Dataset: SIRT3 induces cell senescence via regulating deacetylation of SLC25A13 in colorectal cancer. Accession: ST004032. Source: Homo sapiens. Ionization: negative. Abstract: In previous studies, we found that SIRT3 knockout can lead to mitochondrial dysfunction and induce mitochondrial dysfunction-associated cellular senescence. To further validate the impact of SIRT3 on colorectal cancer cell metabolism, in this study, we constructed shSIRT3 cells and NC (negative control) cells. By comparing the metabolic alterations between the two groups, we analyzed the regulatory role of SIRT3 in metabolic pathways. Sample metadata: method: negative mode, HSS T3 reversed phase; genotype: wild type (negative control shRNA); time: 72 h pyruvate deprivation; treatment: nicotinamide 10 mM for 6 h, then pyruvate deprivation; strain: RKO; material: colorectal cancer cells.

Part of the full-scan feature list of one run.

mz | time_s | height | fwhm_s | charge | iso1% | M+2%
122.034 | 789 | 6.9e5 | 45 | - | - | -
745.551 | 789 | 2.0e5 | 6 | - | - | -
105.044 | 789 | 1.8e5 | 23 | - | - | -
252.099 | 790 | 2.4e5 | 10 | - | - | -
531.200 | 790 | 1.7e5 | 4 | - | - | -
317.211 | 791 | 1.7e6 | 4 | - | - | -
335.221 | 791 | 1.7e6 | 4 | 1 | 22 | -
360.253 | 791 | 1.0e6 | 4 | - | - | -
360.217 | 791 | 7.8e5 | 4 | - | - | -
358.237 | 791 | 7.2e5 | 4 | - | - | -
388.248 | 791 | 6.9e5 | 4 | - | - | -
333.206 | 791 | 6.1e5 | 5 | - | - | -
144.919 | 791 | 6.0e5 | 7 | - | - | -
690.393 | 791 | 5.9e5 | 4 | - | - | -
420.238 | 791 | 5.3e5 | 4 | - | - | -
370.277 | 791 | 5.0e5 | 10 | - | - | -
390.227 | 791 | 4.0e5 | 4 | - | - | -
583.511 | 791 | 3.7e5 | 8 | - | - | -
188.056 | 791 | 3.0e5 | 41 | - | - | -
301.216 | 791 | 2.2e5 | 4 | - | - | -
266.150 | 791 | 2.0e5 | 10 | - | - | -
490.165 | 791 | 1.9e5 | 4 | - | - | -
285.242 | 791 | 1.8e5 | 7 | - | - | -
327.289 | 791 | 1.8e5 | 7 | - | - | -
433.330 | 791 | 1.7e5 | 5 | - | - | -
356.261 | 791 | 1.6e5 | 11 | - | - | -
134.045 | 792 | 1.7e6 | 19 | - | - | -
131.035 | 792 | 1.6e6 | 13 | - | - | -
110.034 | 792 | 1.0e6 | 54 | - | - | -
172.061 | 792 | 1.0e6 | 23 | - | - | -
585.355 | 792 | 8.4e5 | 5 | - | - | -
349.237 | 792 | 7.2e5 | 4 | - | - | -
92.024 | 792 | 7.1e5 | 101 | - | - | -
213.088 | 792 | 7.1e5 | 49 | - | - | -
184.060 | 792 | 6.2e5 | 85 | - | - | -
225.088 | 792 | 5.1e5 | 21 | - | - | -
108.018 | 792 | 4.9e5 | 14 | - | - | -
115.914 | 792 | 4.4e5 | 11 | - | - | -
212.093 | 792 | 3.7e5 | 20 | - | - | -
196.061 | 792 | 3.7e5 | 21 | - | - | -
211.072 | 792 | 3.2e5 | 12 | - | - | -
210.077 | 792 | 3.0e5 | 15 | - | - | -
160.061 | 792 | 2.5e5 | 10 | - | - | -
174.077 | 792 | 2.5e5 | 21 | - | - | -
199.072 | 792 | 2.4e5 | 9 | - | - | -
227.103 | 792 | 2.4e5 | 18 | - | - | -
367.212 | 792 | 2.4e5 | 6 | - | - | -
183.066 | 792 | 2.3e5 | 19 | - | - | -
431.336 | 792 | 2.3e5 | 4 | - | - | -
160.050 | 792 | 2.2e5 | 33 | - | - | -
135.066 | 792 | 2.2e5 | 4 | - | - | -
169.050 | 792 | 2.1e5 | 41 | - | - | -
200.056 | 792 | 2.1e5 | 23 | - | - | -
216.087 | 792 | 2.1e5 | 16 | - | - | -
232.083 | 792 | 2.1e5 | 28 | - | - | -
148.061 | 792 | 1.8e5 | 17 | - | - | -
162.077 | 792 | 1.7e5 | 9 | - | - | -
739.508 | 792 | 1.6e5 | 11 | - | - | -
112.038 | 792 | 1.6e5 | 49 | - | - | -
377.271 | 793 | 8.8e5 | 10 | 1 | 24 | -
163.061 | 793 | 8.3e5 | 21 | - | - | -
147.066 | 793 | 5.9e5 | 23 | - | - | -
201.112 | 793 | 3.3e5 | 20 | - | - | -
446.375 | 793 | 3.1e5 | 13 | - | - | -
187.061 | 793 | 2.9e5 | 21 | - | - | -
294.206 | 793 | 2.7e5 | 4 | - | - | -
133.012 | 793 | 2.7e5 | 8 | - | - | -
690.601 | 793 | 2.2e5 | 7 | - | - | -
720.495 | 793 | 2.1e5 | 10 | - | - | -
207.087 | 793 | 2.1e5 | 9 | - | - | -
152.045 | 793 | 2.0e5 | 22 | - | - | -
201.088 | 793 | 1.6e5 | 17 | - | - | -
285.206 | 794 | 2.1e6 | 4 | 1 | 18 | -
312.217 | 794 | 1.7e6 | 4 | 1 | 18 | 107
84.949 | 794 | 1.7e6 | 11 | - | - | -
353.199 | 794 | 1.5e6 | 9 | 1 | 23 | -
310.201 | 794 | 1.3e6 | 4 | - | - | -
114.932 | 794 | 1.2e6 | 9 | - | - | -
283.190 | 794 | 1.1e6 | 5 | - | - | -
165.017 | 794 | 1.0e6 | 11 | - | - | -
370.222 | 794 | 9.2e5 | 5 | - | - | -
337.204 | 794 | 9.0e5 | 8 | - | - | -
231.930 | 794 | 8.4e5 | 8 | - | - | -
171.101 | 794 | 8.0e5 | 6 | - | - | -
284.222 | 794 | 8.0e5 | 4 | - | - | -
267.195 | 794 | 7.5e5 | 4 | - | - | -
582.508 | 794 | 7.3e5 | 11 | - | - | -
296.222 | 794 | 7.0e5 | 4 | - | - | -
365.230 | 794 | 6.0e5 | 5 | - | - | -
434.302 | 794 | 5.9e5 | 6 | - | - | -
199.096 | 794 | 5.8e5 | 5 | - | - | -
318.254 | 794 | 5.7e5 | 5 | - | - | -
766.536 | 794 | 5.5e5 | 21 | - | - | -
338.232 | 794 | 5.5e5 | 5 | - | - | -
299.185 | 794 | 4.9e5 | 4 | - | - | -
354.227 | 794 | 4.7e5 | 4 | - | - | -
309.217 | 794 | 4.2e5 | 4 | - | - | -
278.211 | 794 | 4.2e5 | 5 | - | - | -
287.222 | 794 | 3.8e5 | 4 | - | - | -
308.222 | 794 | 3.4e5 | 4 | - | - | -
380.165 | 794 | 2.9e5 | 5 | - | - | -
281.211 | 794 | 2.7e5 | 4 | - | - | -
130.927 | 794 | 2.5e5 | 18 | - | - | -
157.085 | 794 | 2.4e5 | 15 | - | - | -
201.076 | 794 | 2.3e5 | 21 | - | - | -
341.219 | 794 | 2.0e5 | 4 | - | - | -
218.102 | 794 | 2.0e5 | 8 | - | - | -
299.258 | 794 | 2.0e5 | 10 | - | - | -
727.544 | 794 | 2.0e5 | 11 | - | - | -
197.026 | 794 | 2.0e5 | 5 | - | - | -
698.510 | 794 | 1.9e5 | 9 | - | - | -
190.072 | 794 | 1.9e5 | 18 | - | - | -
228.087 | 794 | 1.8e5 | 19 | - | - | -
453.280 | 794 | 1.8e5 | 11 | - | - | -
154.049 | 794 | 1.7e5 | 23 | - | - | -
724.524 | 794 | 1.7e5 | 11 | - | - | -
134.920 | 794 | 1.7e5 | 9 | - | - | -
591.364 | 794 | 1.7e5 | 4 | - | - | -
186.112 | 794 | 1.6e5 | 5 | - | - | -
142.927 | 795 | 1.7e6 | 10 | - | - | -
329.247 | 795 | 1.6e6 | 4 | 1 | 27 | -
101.932 | 795 | 1.3e6 | 9 | - | - | -
121.050 | 795 | 1.0e6 | 66 | - | - | -
157.050 | 795 | 9.2e5 | 54 | - | - | -
186.077 | 795 | 9.2e5 | 22 | - | - | -
171.066 | 795 | 8.4e5 | 54 | - | - | -
418.258 | 795 | 7.2e5 | 4 | - | - | -
198.077 | 795 | 7.2e5 | 22 | - | - | -
370.294 | 795 | 7.2e5 | 7 | - | - | -
133.922 | 795 | 6.9e5 | 10 | - | - | -
129.974 | 795 | 6.8e5 | 7 | - | - | -
98.937 | 795 | 6.3e5 | 10 | - | - | -
298.201 | 795 | 6.1e5 | 7 | - | - | -
299.221 | 795 | 6.0e5 | 6 | - | - | -
744.560 | 795 | 5.9e5 | 13 | 1 | 46 | -
402.263 | 795 | 5.0e5 | 4 | - | - | -
400.248 | 795 | 3.9e5 | 4 | - | - | -
175.061 | 795 | 3.5e5 | 29 | - | - | -
173.045 | 795 | 3.3e5 | 23 | - | - | -
102.930 | 795 | 3.3e5 | 10 | - | - | -
200.092 | 795 | 3.3e5 | 20 | - | - | -
97.929 | 795 | 3.0e5 | 10 | - | - | -
750.538 | 795 | 2.7e5 | 20 | - | - | -
158.045 | 795 | 2.7e5 | 22 | - | - | -
369.136 | 795 | 2.5e5 | 5 | - | - | -
189.076 | 795 | 2.5e5 | 20 | - | - | -
239.104 | 795 | 2.5e5 | 18 | - | - | -
218.067 | 795 | 2.4e5 | 21 | - | - | -
382.144 | 795 | 2.4e5 | 7 | - | - | -
188.092 | 795 | 2.2e5 | 31 | - | - | -
141.019 | 795 | 2.2e5 | 13 | - | - | -
177.076 | 795 | 2.2e5 | 14 | - | - | -
281.065 | 795 | 2.0e5 | 18 | - | - | -
204.087 | 795 | 1.9e5 | 23 | - | - | -
99.043 | 795 | 1.8e5 | 23 | - | - | -
230.067 | 795 | 1.8e5 | 9 | - | - | -
165.040 | 795 | 1.8e5 | 11 | - | - | -
97.002 | 795 | 1.7e5 | 17 | - | - | -
162.065 | 795 | 1.6e5 | 20 | - | - | -
115.915 | 796 | 5.6e5 | 14 | - | - | -
164.045 | 796 | 3.4e5 | 34 | - | - | -
144.055 | 796 | 3.1e5 | 53 | - | - | -
213.014 | 796 | 3.0e5 | 11 | - | - | -
427.320 | 796 | 2.4e5 | 5 | - | - | -
140.045 | 796 | 2.4e5 | 21 | - | - | -
119.023 | 796 | 2.1e5 | 18 | - | - | -
187.105 | 796 | 1.7e5 | 12 | - | - | -
180.971 | 796 | 1.7e5 | 4 | - | - | -
243.099 | 796 | 1.6e5 | 14 | - | - | -
123.054 | 796 | 1.6e5 | 26 | - | - | -
158.071 | 797 | 7.2e5 | 39 | - | - | -
351.146 | 797 | 2.2e5 | 6 | - | - | -
789.581 | 797 | 1.7e5 | 16 | - | - | -
156.055 | 797 | 1.6e5 | 21 | - | - | -
146.070 | 798 | 1.7e5 | 11 | - | - | -
194.972 | 799 | 4.8e5 | 7 | - | - | -
106.043 | 799 | 2.3e5 | 9 | - | - | -
107.043 | 800 | 1.7e6 | 13 | - | - | -
107.036 | 800 | 3.8e5 | 13 | - | - | -
176.045 | 800 | 2.1e5 | 23 | - | - | -
106.035 | 800 | 1.8e5 | 9 | - | - | -
131.035 | 801 | 1.6e6 | 10 | - | - | -
133.050 | 801 | 7.3e5 | 58 | - | - | -
150.029 | 801 | 3.7e5 | 23 | - | - | -
149.045 | 801 | 3.7e5 | 107 | - | - | -
120.018 | 801 | 3.0e5 | 55 | - | - | -
91.028 | 801 | 2.8e5 | 25 | - | - | -
138.029 | 801 | 2.5e5 | 22 | - | - | -
358.241 | 801 | 2.5e5 | 6 | - | - | -
241.180 | 801 | 2.5e5 | 4 | - | - | -
346.214 | 801 | 2.4e5 | 6 | - | - | -
213.112 | 801 | 2.3e5 | 7 | - | - | -
161.081 | 801 | 2.3e5 | 20 | - | - | -
377.162 | 801 | 2.2e5 | 4 | - | - | -
132.018 | 801 | 1.9e5 | 55 | - | - | -
341.195 | 801 | 1.8e5 | 10 | - | - | -
203.056 | 801 | 1.8e5 | 16 | - | - | -
352.248 | 802 | 2.0e6 | 4 | 1 | 19 | -
311.222 | 802 | 1.1e6 | 4 | - | - | -
285.242 | 802 | 1.1e6 | 5 | - | - | -
364.248 | 802 | 7.7e5 | 4 | - | - | -
295.227 | 802 | 6.8e5 | 5 | - | - | -
293.211 | 802 | 6.8e5 | 4 | - | - | -
642.393 | 802 | 6.8e5 | 4 | - | - | -
692.617 | 802 | 6.4e5 | 6 | 1 | 48 | -
199.096 | 802 | 5.6e5 | 6 | - | - | -
773.531 | 802 | 5.4e5 | 11 | - | - | -
865.499 | 802 | 5.2e5 | 22 | 1 | 56 | -
554.476 | 802 | 4.5e5 | 6 | - | - | -
309.206 | 802 | 4.1e5 | 5 | - | - | -
336.217 | 802 | 4.0e5 | 4 | - | - | -
380.243 | 802 | 3.9e5 | 4 | - | - | -
367.230 | 802 | 3.8e5 | 8 | 1 | 23 | -
325.237 | 802 | 3.7e5 | 4 | - | - | -
746.509 | 802 | 3.6e5 | 14 | 1 | 39 | -
344.269 | 802 | 3.6e5 | 5 | - | - | -
417.209 | 802 | 3.4e5 | 11 | - | - | -
338.232 | 802 | 3.3e5 | 4 | - | - | -
307.226 | 802 | 3.3e5 | 4 | - | - | -
215.127 | 802 | 2.7e5 | 29 | - | - | -
227.127 | 802 | 2.6e5 | 5 | - | - | -
313.237 | 802 | 2.4e5 | 5 | - | - | -
327.216 | 802 | 2.0e5 | 6 | - | - | -
395.151 | 802 | 2.0e5 | 4 | - | - | -
325.200 | 802 | 1.9e5 | 4 | - | - | -
391.259 | 802 | 1.9e5 | 4 | - | - | -
443.246 | 802 | 1.8e5 | 6 | - | - | -
166.060 | 802 | 1.8e5 | 22 | - | - | -
301.070 | 802 | 1.6e5 | 22 | - | - | -
279.232 | 803 | 2.0e6 | 5 | 1 | 19 | -
93.008 | 803 | 4.3e5 | 34 | - | - | -
658.387 | 803 | 3.9e5 | 3 | - | - | -
408.159 | 803 | 3.4e5 | 5 | - | - | -
98.947 | 803 | 2.2e5 | 9 | - | - | -
429.172 | 804 | 8.2e5 | 6 | - | - | -
489.275 | 804 | 4.8e5 | 8 | - | - | -
485.280 | 804 | 3.9e5 | 20 | - | - | -
309.173 | 804 | 2.3e5 | 11 | - | - | -
114.934 | 804 | 2.2e5 | 22 | - | - | -
115.879 | 804 | 2.0e5 | 6 | - | - | -
293.178 | 805 | 1.5e6 | 9 | 1 | 14 | -
329.247 | 805 | 8.2e5 | 7 | - | - | -
353.214 | 805 | 7.8e5 | 19 | 1 | 26 | -
248.972 | 805 | 7.4e5 | 25 | - | - | -
183.933 | 805 | 5.4e5 | 7 | - | - | -
194.972 | 805 | 4.3e5 | 4 | - | - | -
182.987 | 805 | 4.2e5 | 15 | - | - | -
465.302 | 805 | 3.7e5 | 15 | - | - | -
136.890 | 805 | 3.3e5 | 11 | - | - | -
205.965 | 805 | 3.3e5 | 10 | - | - | -
421.225 | 805 | 3.0e5 | 10 | - | - | -
821.564 | 805 | 2.5e5 | 11 | - | - | -
196.970 | 805 | 2.5e5 | 11 | - | - | -
115.915 | 805 | 2.3e5 | 4 | - | - | -
141.019 | 805 | 2.3e5 | 10 | - | - | -
134.058 | 805 | 1.8e5 | 13 | - | - | -
236.095 | 805 | 1.8e5 | 10 | - | - | -
149.023 | 805 | 1.8e5 | 57 | - | - | -
412.965 | 805 | 1.6e5 | 9 | - | - | -
129.974 | 808 | 2.0e6 | 4 | - | - | -
344.850 | 809 | 2.2e6 | 3 | - | - | -
260.915 | 809 | 2.1e6 | 4 | - | - | -
584.212 | 809 | 1.7e6 | 4 | - | - | -
351.866 | 809 | 1.7e6 | 4 | - | - | -
148.937 | 809 | 1.5e6 | 4 | - | - | -
265.147 | 809 | 1.5e6 | 14 | - | - | -
339.856 | 809 | 1.5e6 | 3 | - | - | -
619.220 | 809 | 1.3e6 | 3 | - | - | -
145.940 | 809 | 1.2e6 | 3 | - | - | -
483.271 | 809 | 1.2e6 | 4 | 1 | 27 | -
91.919 | 809 | 1.2e6 | 4 | - | - | -
957.591 | 809 | 1.2e6 | 3 | - | - | -
206.920 | 809 | 1.1e6 | 3 | - | - | -
323.871 | 809 | 1.1e6 | 3 | - | - | -
608.249 | 809 | 1.1e6 | 3 | - | - | -
408.845 | 809 | 1.0e6 | 3 | - | - | -
904.615 | 809 | 1.0e6 | 8 | 1 | 56 | -
269.121 | 809 | 9.7e5 | 13 | - | - | -
299.918 | 809 | 9.2e5 | 5 | - | - | -
359.844 | 809 | 9.1e5 | 3 | - | - | -
915.582 | 809 | 9.0e5 | 4 | - | - | -
102.921 | 809 | 8.8e5 | 3 | - | - | -
214.047 | 809 | 8.2e5 | 3 | - | - | -
211.913 | 809 | 7.9e5 | 4 | - | - | -
621.303 | 809 | 7.8e5 | 4 | - | - | -
262.911 | 809 | 7.7e5 | 4 | - | - | -
257.918 | 809 | 7.6e5 | 3 | - | - | -
148.917 | 809 | 7.5e5 | 4 | - | - | -
363.874 | 809 | 7.3e5 | 3 | - | - | -
269.130 | 809 | 7.2e5 | 5 | - | - | -
281.247 | 809 | 7.1e5 | 5 | - | - | -
595.287 | 809 | 6.9e5 | 4 | - | - | -
558.281 | 809 | 6.3e5 | 4 | - | - | -
150.933 | 809 | 6.2e5 | 4 | - | - | -
242.942 | 809 | 5.9e5 | 3 | - | - | -
569.271 | 809 | 5.5e5 | 4 | - | - | -
878.600 | 809 | 5.2e5 | 5 | - | - | -
582.281 | 809 | 5.1e5 | 6 | - | - | -
511.303 | 809 | 5.0e5 | 4 | - | - | -
552.272 | 809 | 4.5e5 | 4 | - | - | -
555.270 | 809 | 4.4e5 | 5 | - | - | -
506.287 | 809 | 4.2e5 | 5 | - | - | -
124.893 | 809 | 4.1e5 | 4 | - | - | -
726.541 | 809 | 4.0e5 | 26 | - | - | -
481.255 | 809 | 3.9e5 | 4 | - | - | -
466.292 | 809 | 3.7e5 | 7 | - | - | -
102.931 | 809 | 3.7e5 | 5 | - | - | -
577.209 | 809 | 3.3e5 | 4 | - | - | -
536.297 | 809 | 3.3e5 | 4 | - | - | -
469.255 | 809 | 2.4e5 | 4 | - | - | -
850.556 | 809 | 2.2e5 | 11 | - | - | -
182.898 | 809 | 2.1e5 | 8 | - | - | -
180.971 | 809 | 1.7e5 | 6 | - | - | -
774.526 | 810 | 2.1e6 | 5 | 1 | 48 | -
786.526 | 810 | 1.9e6 | 6 | 1 | 56 | -
335.860 | 810 | 1.7e6 | 9 | - | - | -
571.287 | 810 | 1.6e6 | 4 | 1 | 28 | -
624.222 | 810 | 1.5e6 | 6 | 1 | 35 | -
810.526 | 810 | 1.4e6 | 6 | 1 | 41 | 20
778.556 | 810 | 1.3e6 | 6 | - | - | -
745.548 | 810 | 1.2e6 | 5 | 1 | 32 | -
800.541 | 810 | 1.2e6 | 4 | 1 | 41 | -
748.510 | 810 | 1.1e6 | 5 | 1 | 48 | -
714.505 | 810 | 1.1e6 | 6 | 1 | 43 | -
504.269 | 810 | 1.0e6 | 4 | - | - | -
355.848 | 810 | 9.0e5 | 7 | - | - | -
406.845 | 810 | 8.7e5 | 4 | - | - | -
506.323 | 810 | 7.2e5 | 4 | - | - | -
196.920 | 810 | 6.9e5 | 4 | - | - | -
743.541 | 810 | 6.6e5 | 6 | - | - | -
760.513 | 810 | 6.4e5 | 4 | 1 | 52 | -
719.532 | 810 | 6.3e5 | 5 | 1 | 46 | -
528.307 | 810 | 6.1e5 | 4 | - | - | -
590.344 | 810 | 6.0e5 | 5 | - | - | -
522.282 | 810 | 5.6e5 | 6 | - | - | -
762.562 | 810 | 5.6e5 | 6 | - | - | -
828.573 | 810 | 5.4e5 | 7 | 1 | 75 | -
528.271 | 810 | 5.1e5 | 4 | - | - | -
568.360 | 810 | 5.0e5 | 6 | - | - | -
701.529 | 810 | 5.0e5 | 14 | - | - | -
520.264 | 810 | 4.7e5 | 4 | - | - | -
740.521 | 810 | 4.3e5 | 6 | 1 | 51 | -
500.277 | 810 | 4.1e5 | 4 | - | - | -
764.520 | 810 | 3.7e5 | 24 | - | - | -
717.523 | 810 | 3.7e5 | 6 | - | - | -
852.572 | 810 | 3.5e5 | 15 | - | - | -
494.251 | 810 | 3.5e5 | 4 | - | - | -
788.578 | 810 | 3.4e5 | 4 | - | - | -
688.490 | 810 | 3.4e5 | 6 | - | - | -
762.525 | 810 | 3.3e5 | 10 | - | - | -
738.506 | 810 | 3.2e5 | 6 | - | - | -
824.541 | 810 | 2.4e5 | 7 | - | - | -
94.925 | 810 | 2.4e5 | 4 | - | - | -
686.474 | 810 | 2.3e5 | 7 | - | - | -
538.313 | 810 | 2.2e5 | 4 | - | - | -
791.597 | 810 | 1.7e5 | 11 | - | - | -
258.915 | 810 | 1.6e6 | 14 | - | - | -
159.885 | 810 | 1.5e6 | 8 | - | - | -
228.903 | 810 | 1.1e6 | 5 | - | - | -
536.206 | 810 | 1.0e6 | 8 | 1 | 23 | -
309.855 | 810 | 9.6e5 | 4 | - | - | -
206.971 | 810 | 9.4e5 | 7 | - | - | -
484.787 | 810 | 7.7e5 | 9 | - | - | -
163.927 | 810 | 7.5e5 | 17 | - | - | -
161.883 | 810 | 7.2e5 | 8 | - | - | -
223.910 | 810 | 6.0e5 | 8 | - | - | -
750.524 | 810 | 4.3e5 | 8 | - | - | -
170.869 | 810 | 4.1e5 | 10 | - | - | -
724.147 | 810 | 3.9e5 | 6 | - | - | -
311.851 | 810 | 3.6e5 | 6 | - | - | -
328.828 | 810 | 3.6e5 | 11 | - | - | -
767.540 | 810 | 3.1e5 | 13 | - | - | -
172.866 | 810 | 3.0e5 | 8 | - | - | -
598.206 | 810 | 2.9e5 | 5 | - | - | -
98.905 | 810 | 2.8e5 | 13 | - | - | -
126.879 | 810 | 2.6e5 | 10 | - | - | -
496.266 | 810 | 2.1e5 | 4 | - | - | -
136.861 | 811 | 1.4e6 | 9 | - | - | -
87.923 | 811 | 1.3e6 | 15 | - | - | -
199.885 | 811 | 1.3e6 | 8 | - | - | -
123.900 | 811 | 9.3e5 | 8 | - | - | -
180.917 | 811 | 7.9e5 | 10 | - | - | -
153.898 | 811 | 6.5e5 | 8 | - | - | -
310.863 | 811 | 4.8e5 | 14 | - | - | -
119.913 | 811 | 4.3e5 | 15 | - | - | -
205.922 | 811 | 3.7e5 | 17 | - | - | -
372.838 | 811 | 3.7e5 | 7 | - | - | -
178.914 | 811 | 3.3e5 | 7 | - | - | -
192.931 | 811 | 3.3e5 | 13 | - | - | -
96.835 | 811 | 2.6e5 | 21 | - | - | -
566.344 | 811 | 2.2e5 | 8 | - | - | -
950.500 | 811 | 1.9e5 | 8 | - | - | -
346.054 | 811 | 1.7e5 | 18 | - | - | -
117.017 | 812 | 1.7e6 | 20 | - | - | -
187.927 | 812 | 7.6e5 | 11 | - | - | -
241.071 | 812 | 4.9e5 | 13 | - | - | -
141.911 | 812 | 4.8e5 | 7 | - | - | -
404.844 | 812 | 4.8e5 | 9 | - | - | -
143.863 | 812 | 4.5e5 | 11 | - | - | -
144.941 | 812 | 3.8e5 | 14 | - | - | -
